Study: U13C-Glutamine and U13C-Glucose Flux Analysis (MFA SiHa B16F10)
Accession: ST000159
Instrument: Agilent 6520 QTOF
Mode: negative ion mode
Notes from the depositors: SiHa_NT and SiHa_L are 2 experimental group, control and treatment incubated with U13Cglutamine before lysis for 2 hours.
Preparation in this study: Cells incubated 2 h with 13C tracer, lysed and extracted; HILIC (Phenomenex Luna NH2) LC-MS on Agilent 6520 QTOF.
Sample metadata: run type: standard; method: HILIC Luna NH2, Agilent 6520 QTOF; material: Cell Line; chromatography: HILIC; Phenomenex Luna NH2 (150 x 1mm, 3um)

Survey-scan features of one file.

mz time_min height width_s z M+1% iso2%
232.924 2.53 1.6e4 5 1 19 16
996.011 2.53 1.5e4 23 1 24 7
966.000 2.53 1.4e4 45 1 53 12
370.869 2.53 1.4e4 4 - - -
677.549 2.53 1.3e4 16 1 51 53
310.902 2.53 1.2e4 4 - - -
352.858 2.53 1.2e4 4 1 28 21
136.937 2.53 1.2e4 7 - - -
441.132 2.53 9.7e3 12 1 40 53
93.035 2.53 7.9e3 10 1 9 -
312.988 2.53 6.9e3 5 - - -
173.958 2.53 6.6e3 7 - - -
174.956 2.53 5.4e3 7 - - -
263.006 2.53 4.5e3 6 1 16 -
155.947 2.53 4.3e3 7 - - -
412.825 2.53 4.2e3 4 - - -
253.021 2.53 4.1e3 8 - - -
330.998 2.53 3.4e3 4 - - -
274.882 2.53 3.2e3 5 - - -
345.014 2.53 3.2e3 5 - - -
372.867 2.53 2.8e3 4 - - -
999.922 2.53 2.8e3 53 - - -
311.902 2.53 2.6e3 4 - - -
289.058 2.55 1.0e4 19 1 29 -
409.245 2.55 3.7e3 7 1 38 18
367.243 2.55 3.5e3 18 1 33 43
271.100 2.58 2.0e4 11 1 18 -
59.015 2.58 1.3e4 23 - - -
233.154 2.58 3.1e3 12 1 21 -
235.181 2.58 3.0e3 12 - - -
357.120 2.58 2.9e3 13 1 25 -
391.288 2.60 1.6e4 58 1 31 9
411.107 2.83 5.9e3 27 1 24 -
255.089 2.85 1.4e4 28 - - -
258.922 2.88 2.7e3 32 - - -
375.131 2.93 1.0e4 27 1 21 -
194.906 2.96 1.0e4 22 1 18 -
335.226 3.08 3.2e3 15 1 23 -
421.226 3.13 1.5e4 15 1 24 10
321.210 3.15 3.6e3 14 1 22 -
248.973 3.16 3.9e3 62 - - -
307.194 3.18 3.4e3 13 1 31 -
293.179 3.23 7.7e3 15 1 20 -
339.199 3.30 3.8e3 16 1 25 -
265.148 3.35 2.2e4 17 1 15 -
325.184 3.36 8.9e3 17 1 23 9
311.169 3.45 6.4e3 17 1 26 13
297.153 3.51 3.0e3 15 - - -
390.021 3.66 2.7e3 106 - - -
391.018 3.68 1.0e4 104 - - -
397.118 3.70 2.8e3 42 1 22 21
134.047 3.75 1.5e4 29 1 10 -
209.067 3.81 8.7e3 92 - - -
283.265 3.86 9.0e4 19 1 19 2
379.252 3.88 5.2e3 19 1 26 -
269.249 3.90 3.6e3 20 1 26 -
241.073 3.93 2.8e4 21 1 17 -
119.035 3.93 2.0e4 149 - - -
426.130 3.95 7.7e3 58 - - -
312.044 3.95 3.6e3 89 - - -
89.025 3.95 2.6e3 48 - - -
427.126 3.96 2.9e4 59 - - -
245.043 3.98 4.4e4 86 1 10 -
101.025 3.98 2.7e3 78 - - -
255.233 4.01 6.4e4 19 1 20 2
313.040 4.01 1.4e4 92 - - -
351.220 4.03 3.8e3 20 1 33 -
428.130 4.05 7.2e3 63 - - -
429.126 4.08 9.3e3 86 1 22 9
247.041 4.11 1.9e4 104 - - -
241.217 4.13 3.0e3 23 - - -
227.202 4.21 6.5e3 19 1 17 -
313.217 4.33 8.7e3 18 - - -
301.216 4.38 3.1e3 25 1 26 -
303.233 4.43 4.9e3 18 1 21 -
299.202 4.51 1.1e4 19 1 22 -
249.036 4.51 2.7e3 16 - - -
199.171 4.55 6.6e3 21 1 20 -
341.110 5.35 2.6e3 88 - - -
157.124 5.40 3.7e3 34 - - -
143.108 5.76 4.8e3 32 1 12 -
263.006 5.81 2.8e3 160 - - -
249.038 5.86 3.5e3 110 - - -
285.100 6.68 8.2e3 527 1 22 -
208.071 6.68 4.5e3 510 - - -
249.037 6.80 3.6e3 34 - - -
211.076 7.18 3.3e3 45 - - -
194.908 7.28 5.6e3 272 - - -
253.021 7.30 2.7e3 159 1 26 -
115.077 7.30 2.7e3 37 - - -
336.899 7.43 5.1e3 279 - - -
211.076 7.46 3.1e3 80 - - -
243.180 7.70 3.3e3 19 - - -
242.177 7.75 1.8e4 17 - - -
211.078 7.75 2.9e3 7 - - -
263.006 7.78 2.9e3 83 1 19 -
211.078 8.00 2.6e3 10 - - -
228.161 8.06 3.7e3 18 - - -
124.008 8.26 3.4e3 23 - - -
249.040 8.26 3.0e3 17 - - -
211.078 8.31 2.9e3 17 - - -
258.923 8.40 2.7e3 21 - - -
263.006 8.46 2.7e3 59 - - -
249.038 8.55 3.3e3 106 - - -
211.076 8.83 2.7e3 132 - - -
441.133 9.21 3.8e3 138 1 30 46
274.054 9.21 2.9e3 211 - - -
247.042 9.23 1.4e4 165 - - -
345.088 9.23 2.9e3 9 - - -
258.921 9.25 3.5e3 296 - - -
261.058 9.25 3.1e3 117 - - -
325.030 9.28 3.7e3 101 - - -
208.935 9.28 3.3e3 192 - - -
249.039 9.31 5.8e3 120 - - -
336.899 9.61 2.7e3 43 - - -
173.958 10.26 2.7e3 90 - - -
217.074 10.31 2.8e3 50 - - -
289.063 10.33 3.3e3 127 - - -
438.091 10.50 2.7e3 19 - - -
437.087 10.56 1.2e4 20 - - -
161.011 10.58 4.6e3 91 - - -
178.968 10.60 2.6e3 92 - - -
217.076 10.78 2.7e3 46 - - -
325.027 10.85 3.5e3 120 - - -
125.044 10.88 3.5e3 110 - - -
345.091 10.90 2.8e3 149 - - -
232.926 11.10 6.1e3 176 - - -
266.999 11.21 3.3e3 18 - - -
267.002 11.26 3.1e3 24 - - -
163.025 11.30 4.8e3 26 - - -
194.909 11.36 2.7e3 30 - - -
405.159 11.91 2.8e3 151 - - -
177.041 11.93 2.7e3 82 - - -
246.983 12.16 2.8e3 16 - - -
289.068 12.16 2.6e3 36 - - -
257.049 12.18 3.7e3 105 - - -
59.016 12.21 1.2e4 84 - - -
193.056 12.21 3.5e3 135 - - -
176.985 12.25 1.2e4 109 - - -
141.018 12.30 3.9e4 73 1 6 -
177.038 12.33 3.0e3 39 - - -
246.982 12.38 4.6e3 54 - - -
305.025 12.41 2.7e3 42 - - -
247.044 12.46 4.2e3 32 - - -
254.962 12.53 4.4e3 130 - - -
198.966 12.53 3.0e3 106 - - -
276.943 12.58 2.8e3 95 - - -
248.973 12.86 2.7e3 13 - - -
177.039 12.95 2.7e3 22 - - -
188.941 13.03 5.2e3 127 - - -
294.904 13.08 2.6e3 106 - - -
247.046 13.30 4.6e3 39 - - -
289.066 13.31 2.9e3 38 - - -
194.940 13.41 4.6e3 134 - - -
156.955 13.50 3.1e3 102 - - -
232.927 13.61 4.8e3 43 - - -
253.023 13.61 2.6e3 46 - - -
233.049 13.70 3.4e3 61 - - -
247.049 13.78 4.2e3 23 - - -
116.965 13.85 5.3e3 118 - - -
122.970 13.91 3.3e3 89 - - -
174.958 13.95 3.1e3 91 - - -
233.050 13.98 3.3e3 17 - - -
194.937 14.13 3.5e3 8 - - -
285.099 14.15 2.6e3 28 - - -
684.084 14.21 1.8e4 26 - - -
706.064 14.25 6.9e3 26 1 28 -
724.076 14.25 6.6e3 26 1 38 -
584.018 14.25 4.0e3 27 - - -
540.055 14.26 2.3e5 22 1 18 4
662.102 14.26 1.4e5 22 1 25 6
562.037 14.26 5.2e4 25 1 21 5
993.657 14.26 3.2e3 15 2 80 -
685.087 14.28 5.0e3 26 - - -
247.047 14.28 4.4e3 22 - - -
263.007 14.31 5.6e3 20 - - -
233.049 14.81 3.1e3 104 - - -
271.101 15.01 3.0e3 93 - - -
210.935 15.01 2.8e3 95 - - -
286.914 15.05 4.8e3 95 1 20 -
288.912 15.21 2.6e3 55 - - -
208.937 15.26 4.8e3 100 - - -
195.036 15.26 3.8e3 121 - - -
176.047 15.28 3.2e3 20 - - -
248.975 15.36 2.9e3 170 - - -
258.924 15.40 3.1e3 52 - - -
194.909 15.43 7.1e3 80 - - -
247.049 15.45 2.7e3 22 - - -
264.010 15.63 3.2e3 39 - - -
248.974 15.63 3.1e3 35 - - -
314.028 15.66 8.1e3 23 - - -
343.215 15.70 3.7e3 21 - - -
431.231 15.71 7.4e3 22 - - -
314.530 15.71 3.0e3 26 2 62 -
432.255 15.76 2.8e3 14 - - -
174.958 15.81 4.2e3 114 - - -
264.009 15.83 3.4e3 24 - - -
310.905 15.85 2.8e3 83 1 31 -
397.867 15.86 3.0e3 36 - - -
263.008 15.88 2.1e4 59 - - -
